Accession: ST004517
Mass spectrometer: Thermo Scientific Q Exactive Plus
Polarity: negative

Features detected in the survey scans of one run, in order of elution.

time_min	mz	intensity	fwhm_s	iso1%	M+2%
0.68	154.933	1.2e5	4	-	-
0.70	274.141	5.3e5	2	-	-
0.70	469.204	3.5e5	2	-	-
0.70	100.934	1.5e5	5	-	-
0.71	197.093	5.9e5	2	-	-
0.71	307.151	4.9e5	6	-	-
0.71	260.125	4.2e5	3	-	-
0.72	215.044	1.1e6	2	-	-
0.72	226.966	1.1e6	3	-	-
0.72	180.088	6.7e5	3	-	-
0.72	93.046	1.6e5	4	-	-
0.72	315.020	1.5e5	3	-	-
0.74	401.108	5.9e5	3	-	-
0.74	325.054	4.6e5	3	-	-
0.74	355.103	4.1e5	3	-	-
0.74	335.158	4.0e5	4	-	-
0.74	489.908	2.1e5	4	-	-
0.74	259.064	1.4e5	3	-	-
0.75	183.125	1.1e6	2	-	-
0.75	217.120	6.8e5	5	-	-
0.75	302.136	5.1e5	5	-	-
0.75	229.131	4.9e5	2	-	-
0.75	479.200	4.8e5	5	-	-
0.75	324.130	3.2e5	3	-	-
0.75	238.084	2.8e5	3	-	-
0.75	370.136	2.2e5	2	-	-
0.75	189.125	1.4e5	3	-	-
0.75	167.083	1.3e5	3	-	-
0.76	257.126	1.1e6	2	-	-
0.76	333.142	8.8e5	4	-	-
0.76	178.072	8.3e5	3	-	-
0.76	222.062	7.7e5	3	-	-
0.76	287.136	7.5e5	3	-	-
0.76	239.017	7.5e5	4	-	-
0.76	334.126	6.9e5	3	-	-
0.76	264.109	6.1e5	5	-	-
0.76	201.088	5.7e5	4	-	-
0.76	321.131	5.6e5	5	-	-
0.76	231.110	5.3e5	2	-	-
0.76	294.120	4.8e5	4	-	-
0.76	293.136	4.6e5	3	-	-
0.76	336.141	4.3e5	3	-	-
0.76	182.013	3.3e5	3	-	-
0.76	341.075	3.2e5	5	-	-
0.76	234.098	2.9e5	13	-	-
0.76	286.104	2.8e5	2	-	-
0.76	289.141	2.1e5	4	-	-
0.76	202.083	2.0e5	9	-	-
0.77	298.114	1.1e6	3	-	-
0.77	250.094	1.1e6	5	-	-
0.77	272.066	8.4e5	2	-	-
0.77	359.120	8.2e5	3	-	-
0.77	230.007	7.9e5	2	-	-
0.77	171.041	7.9e5	2	-	-
0.77	315.131	7.9e5	3	-	-
0.77	162.041	7.1e5	3	-	-
0.77	329.109	6.3e5	2	-	-
0.77	192.052	5.1e5	3	-	-
0.77	303.060	4.9e5	3	-	-
0.77	162.077	4.9e5	4	-	-
0.77	186.052	4.8e5	3	-	-
0.77	426.162	3.7e5	4	-	-
0.77	219.062	3.6e5	2	-	-
0.79	147.043	1.1e6	2	-	-
0.79	243.018	1.1e6	4	-	-
0.79	327.094	1.1e6	6	-	-
0.79	294.083	1.1e6	3	-	-
0.79	474.147	1.1e6	3	-	-
0.79	293.099	9.8e5	4	-	-
0.79	406.147	9.4e5	3	-	-
0.79	378.045	8.6e5	5	-	-
0.79	134.895	7.5e5	2	-	-
0.79	219.099	6.4e5	4	-	-
0.79	269.088	6.3e5	6	-	-
0.79	338.110	6.1e5	6	-	-
0.79	347.075	5.6e5	4	-	-
0.79	340.089	5.6e5	3	-	-
0.79	211.083	5.4e5	3	-	-
0.79	246.110	4.9e5	2	-	-
0.79	324.094	4.7e5	3	-	-
0.79	399.115	3.7e5	6	-	-
0.79	98.956	3.3e5	15	-	-
0.79	385.062	3.0e5	3	-	-
0.79	701.190	2.8e5	3	-	-
0.79	312.095	2.3e5	4	-	-
0.80	278.088	1.1e6	5	-	-
0.80	232.083	1.1e6	7	-	-
0.80	227.023	9.2e5	3	-	-
0.80	539.139	8.6e5	3	-	-
0.80	264.073	8.1e5	5	-	-
0.80	332.147	6.7e5	6	-	-
0.80	355.089	6.4e5	7	-	-
0.80	416.141	5.5e5	3	-	-
0.80	369.068	5.3e5	3	-	-
0.80	87.008	5.2e5	3	-	-
0.80	185.057	4.1e5	6	-	-
0.80	509.128	3.3e5	5	-	-
0.80	335.146	2.9e5	4	-	-
0.80	291.120	2.4e5	5	-	-
0.80	197.013	2.3e5	5	-	-
0.80	319.134	1.9e5	5	-	-
0.81	140.011	1.1e6	2	-	-
0.81	113.024	1.0e6	8	-	-
0.81	333.051	8.8e5	3	-	-
0.81	203.104	8.7e5	7	-	-
0.81	418.113	8.4e5	3	-	-
0.81	345.104	7.6e5	5	-	-
0.81	229.003	5.8e5	5	-	-
0.81	549.168	5.1e5	5	-	-
0.81	319.070	3.8e5	4	-	-
0.81	304.104	3.4e5	9	-	-
0.81	371.083	3.2e5	6	-	-
0.82	428.141	1.1e6	3	-	-
0.82	118.999	1.1e6	3	-	-
0.82	361.090	1.0e6	3	-	-
0.82	398.131	1.0e6	5	-	-
0.82	131.035	8.8e5	9	-	-
0.82	265.057	6.4e5	5	-	-
0.82	344.110	3.9e5	5	-	-
0.82	244.094	3.7e5	5	-	-
0.82	152.986	3.6e5	4	-	-
0.82	287.054	3.4e5	4	-	-
0.82	503.163	3.1e5	5	-	-
0.82	458.152	2.5e5	3	-	-
0.82	331.080	2.3e5	5	-	-
0.82	489.147	1.7e5	5	-	-
0.84	311.099	1.1e6	5	-	-
0.84	144.067	8.8e5	10	-	-
0.84	359.075	8.5e5	5	-	-
0.84	305.136	8.3e5	4	-	-
0.84	253.093	8.1e5	4	-	-
0.84	357.104	7.8e5	6	-	-
0.84	519.157	7.5e5	5	-	-
0.84	281.088	7.2e5	4	-	-
0.84	114.056	6.5e5	4	-	-
0.84	325.078	6.5e5	4	-	-
0.84	316.115	6.1e5	4	-	-
0.84	304.115	6.0e5	2	-	-
0.84	352.125	5.8e5	4	-	-
0.84	501.147	5.4e5	4	-	-
0.84	214.084	5.4e5	2	-	-
0.84	470.152	5.4e5	5	-	-
0.84	325.114	5.3e5	4	-	-
0.84	367.125	5.3e5	3	-	-
0.84	423.163	5.2e5	4	-	-
0.84	309.083	5.1e5	5	-	-
0.84	368.120	4.7e5	5	-	-
0.84	276.109	4.5e5	4	-	-
0.84	332.110	4.5e5	3	-	-
0.84	293.052	4.3e5	4	-	-
0.84	297.083	4.2e5	6	-	-
0.84	215.068	4.0e5	5	-	-
0.84	313.115	3.8e5	4	-	-
0.84	322.115	3.8e5	9	-	-
0.84	299.098	3.6e5	8	-	-
0.84	337.079	3.4e5	4	-	-
0.84	353.073	3.2e5	4	-	-
0.84	242.078	3.1e5	5	-	-
0.84	361.073	2.8e5	5	-	-
0.84	212.068	2.8e5	8	-	-
0.84	396.115	2.7e5	5	-	-
0.84	291.084	2.7e5	5	-	-
0.84	250.057	2.6e5	7	-	-
0.84	429.126	2.5e5	4	-	-
0.84	234.044	2.4e5	5	-	-
0.84	484.168	2.1e5	5	-	-
0.85	354.105	1.1e6	3	-	-
0.85	171.041	1.1e6	3	-	-
0.85	103.040	1.1e6	2	-	-
0.85	184.073	1.1e6	2	-	-
0.85	234.062	1.1e6	6	-	-
0.85	126.020	1.1e6	5	-	-
0.85	249.026	1.0e6	2	-	-
0.85	130.051	1.0e6	4	-	-
0.85	215.104	9.7e5	4	-	-
0.85	216.099	9.6e5	2	-	-
0.85	217.036	9.4e5	5	-	-
0.85	405.152	9.3e5	2	-	-
0.85	273.074	9.3e5	2	-	-
0.85	85.030	9.3e5	3	-	-
0.85	262.057	9.3e5	4	-	-
0.85	276.073	9.2e5	3	-	-
0.85	132.067	8.8e5	5	-	-
0.85	301.104	8.8e5	3	-	-
0.85	277.057	8.5e5	2	-	-
0.85	347.110	8.4e5	2	-	-
0.85	272.078	8.2e5	2	-	-
0.85	601.163	8.1e5	2	-	-
0.85	137.036	7.9e5	3	-	-
0.85	304.068	7.8e5	2	-	-
0.85	289.069	7.8e5	6	-	-
0.85	303.084	7.8e5	2	-	-
0.85	201.088	7.7e5	3	-	-
0.85	140.969	7.6e5	2	-	-
0.85	283.104	7.5e5	4	-	-
0.85	231.051	7.3e5	6	-	-
0.85	215.057	7.3e5	3	-	-
0.85	194.997	7.1e5	2	-	-
0.85	257.078	7.0e5	3	-	-
0.85	231.099	7.0e5	4	-	-
0.85	777.235	6.8e5	4	-	-
0.85	275.078	6.8e5	2	-	-
0.85	136.992	6.7e5	2	-	-
0.85	305.088	6.7e5	4	-	-
0.85	261.062	6.4e5	2	-	-
0.85	248.078	6.3e5	8	-	-
0.85	303.073	6.3e5	2	-	-
0.85	262.094	6.3e5	5	-	-
0.85	175.061	6.3e5	9	-	-
0.85	247.046	6.1e5	2	-	-
0.85	321.083	6.0e5	5	-	-
0.85	279.072	6.0e5	3	-	-
0.85	419.131	5.9e5	2	-	-
0.85	227.068	5.9e5	2	-	-
0.85	112.040	5.9e5	2	-	-
0.85	307.068	5.8e5	3	-	-
0.85	306.083	5.7e5	2	-	-
0.85	274.094	5.7e5	3	-	-
0.85	152.023	5.6e5	2	-	-
0.85	350.110	5.6e5	2	-	-
0.85	274.057	5.6e5	2	-	-
0.85	203.020	5.5e5	5	-	-
0.85	241.047	5.3e5	4	-	-
0.85	185.093	5.2e5	2	-	-
0.85	242.067	5.2e5	2	-	-
0.85	273.110	5.1e5	2	-	-
0.85	164.065	5.1e5	2	-	-
0.85	245.067	5.1e5	2	-	-
0.85	233.031	5.1e5	2	-	-
0.85	171.030	5.1e5	5	-	-
0.85	272.089	5.1e5	2	-	-
0.85	192.034	5.0e5	2	-	-
0.85	293.088	4.9e5	4	-	-
0.85	181.018	4.8e5	5	-	-
0.85	263.078	4.8e5	3	-	-
0.85	320.099	4.8e5	2	-	-
0.85	405.115	4.5e5	3	-	-
0.85	335.064	4.5e5	5	-	-
0.85	189.088	4.5e5	4	-	-
0.85	171.078	4.4e5	3	-	-
0.85	223.083	4.3e5	3	-	-
0.85	360.142	4.2e5	3	-	-
0.85	288.120	4.1e5	3	-	-
0.85	259.094	4.1e5	3	-	-
0.85	382.136	4.0e5	5	-	-
0.85	300.121	4.0e5	2	-	-
0.85	288.109	4.0e5	2	-	-
0.85	265.093	4.0e5	2	-	-
0.85	291.073	3.9e5	4	-	-
0.85	287.078	3.9e5	3	-	-
0.85	389.120	3.8e5	5	-	-
0.85	355.125	3.7e5	2	-	-
0.85	391.136	3.7e5	2	-	-
0.85	295.050	3.6e5	2	-	-
0.85	170.046	3.6e5	10	-	-
0.85	229.048	3.6e5	5	-	-
0.85	201.125	3.6e5	3	-	-
0.85	190.018	3.6e5	4	-	-
0.85	143.035	3.6e5	10	-	-
0.85	257.115	3.5e5	3	-	-
0.85	246.099	3.4e5	4	-	-
0.85	231.063	3.4e5	6	-	-
0.85	365.120	3.4e5	5	-	-
0.85	158.082	3.3e5	4	-	-
0.85	289.141	3.3e5	2	-	-
0.85	295.104	3.3e5	4	-	-
0.85	353.109	3.2e5	4	-	-
0.85	259.130	3.1e5	3	-	-
0.85	258.063	3.1e5	7	-	-
0.85	359.158	3.1e5	2	-	-
0.85	196.062	2.9e5	3	-	-
0.85	156.067	2.9e5	4	-	-
0.85	286.094	2.8e5	5	-	-
0.85	226.084	2.7e5	2	-	-
0.85	289.104	2.7e5	7	-	-
0.85	173.009	2.6e5	4	-	-
0.85	374.109	2.5e5	4	-	-
0.85	306.120	2.3e5	5	-	-
0.85	364.126	2.3e5	5	-	-
0.85	363.141	2.1e5	8	-	-
0.85	366.105	2.0e5	3	-	-
0.85	201.035	1.9e5	8	-	-
0.86	424.147	7.3e5	5	-	-
0.86	138.056	2.7e5	4	-	-
0.87	185.046	7.5e5	5	-	-
0.89	237.008	3.6e5	4	-	-
0.90	180.030	7.0e5	3	-	-
0.90	310.115	5.7e5	4	-	-
0.90	100.040	3.8e5	8	-	-
0.90	248.024	3.6e5	5	-	-
0.90	172.986	3.4e5	4	-	-
0.90	217.012	3.3e5	2	-	-
0.90	413.131	3.1e5	5	-	-
0.90	253.131	2.4e5	6	-	-
0.90	277.119	2.3e5	6	-	-
0.90	292.140	1.6e5	5	-	-
0.90	264.028	1.5e5	5	-	-
0.90	173.105	1.3e5	8	-	-
0.90	214.022	1.3e5	5	-	-
0.90	328.152	1.0e5	5	-	-
0.90	114.020	9.3e4	5	-	-
0.90	155.035	9.1e4	9	-	-
0.91	189.041	9.5e5	10	-	-
0.91	287.089	7.0e5	7	12	-
0.91	244.046	4.3e5	4	-	-
0.91	203.056	4.2e5	8	-	-
0.91	241.083	4.1e5	8	-	-
0.91	230.013	3.1e5	3	-	-
0.91	346.162	3.1e5	7	-	-
0.91	331.115	2.9e5	5	-	-
0.91	262.039	2.6e5	5	-	-
0.91	316.151	2.5e5	8	-	-
0.91	257.067	2.4e5	5	-	-
0.91	224.057	2.4e5	5	-	-
0.91	291.102	2.4e5	5	-	-
0.91	141.019	2.1e5	3	-	-
0.91	109.030	2.1e5	4	-	-
0.91	125.024	2.0e5	4	-	-
0.91	226.036	1.8e5	8	-	-
0.91	214.036	1.8e5	2	-	-
0.91	245.007	1.7e5	5	-	-
0.91	229.072	1.6e5	5	-	-
0.91	213.125	1.6e5	5	-	-
0.91	99.045	1.5e5	4	-	-
0.91	288.073	1.5e5	5	-	-
0.91	341.099	1.3e5	5	-	-
0.91	227.056	1.3e5	3	-	-
0.91	252.063	1.3e5	4	-	-
0.91	135.012	1.3e5	3	-	-
0.91	302.052	1.3e5	4	-	-
0.91	313.093	1.0e5	8	-	-
0.91	271.094	9.0e4	7	-	-
0.93	188.093	1.1e6	6	-	-
0.93	211.073	9.4e5	5	-	-
0.93	99.009	6.3e5	7	-	-
0.93	122.025	6.1e5	9	-	-
0.93	201.041	5.3e5	5	-	-
0.93	214.072	5.2e5	5	-	-
0.93	94.030	3.9e5	7	-	-
0.93	197.046	3.3e5	10	-	-
0.93	239.068	3.3e5	5	-	-
0.93	142.051	3.0e5	15	-	-
0.93	243.051	2.7e5	9	-	-
0.93	277.086	2.0e5	9	-	-
0.93	260.041	1.7e5	6	-	-
0.93	199.061	1.7e5	6	-	-
0.93	216.034	1.7e5	5	-	-
0.93	314.125	1.1e5	7	-	-
0.93	441.125	1.0e5	5	-	-
0.93	341.088	1.0e5	4	-	-
0.93	124.040	9.1e4	5	-	-
0.94	112.986	8.4e5	10	-	-
0.94	273.002	2.6e5	5	-	-
0.94	256.083	1.8e5	5	-	-
0.94	261.008	1.6e5	8	-	-
0.94	359.110	1.3e5	5	-	-
0.94	116.007	1.3e5	4	-	-
0.94	302.028	1.3e5	5	-	-
0.94	135.045	9.1e4	7	-	-
0.94	325.104	8.8e4	6	-	-
0.94	241.036	8.7e4	5	-	-
0.95	311.089	4.3e5	6	13	-
0.97	157.051	3.5e5	8	-	-
0.97	213.044	1.2e5	8	-	-
0.98	273.948	2.3e5	10	-	-
0.98	166.015	1.8e5	12	-	-
0.98	160.007	1.2e5	8	-	-
0.99	254.067	5.2e5	9	-	-
0.99	153.032	4.4e5	5	-	-
0.99	179.039	2.3e5	8	-	-
0.99	93.035	1.2e5	5	-	-
0.99	207.088	1.2e5	9	-	-
0.99	218.013	8.6e4	6	-	-
1.01	225.088	1.2e5	9	-	-
1.01	321.073	1.0e5	7	-	-
1.02	167.035	1.1e5	10	-	-
1.03	116.929	5.8e5	15	-	-
1.06	145.098	1.6e5	5	-	-
1.07	158.979	4.1e5	5	10	13
1.13	198.937	3.4e5	17	-	-
1.16	207.931	3.9e5	15	3	3
1.17	146.966	1.3e5	12	-	-
1.19	88.988	7.1e5	4	-	-
1.20	190.929	2.0e5	14	-	-
1.21	146.939	1.3e5	15	-	-
1.21	235.926	4.1e5	12	-	-
1.26	364.074	3.4e5	4	-	-
1.27	155.010	1.0e6	3	-	-
1.27	195.030	5.3e5	2	-	-
1.27	126.020	3.4e5	4	-	-
1.27	201.088	3.2e5	3	-	-
1.27	193.035	3.1e5	4	-	-
1.27	305.135	2.9e5	2	-	-
1.27	404.119	2.5e5	2	-	-
1.27	275.078	2.3e5	3	-	-
1.27	221.030	2.2e5	3	-	-
1.27	307.067	2.1e5	2	-	-
1.27	322.114	1.8e5	3	-	-
1.27	244.046	1.6e5	3	-	-
1.27	237.062	1.4e5	4	-	-
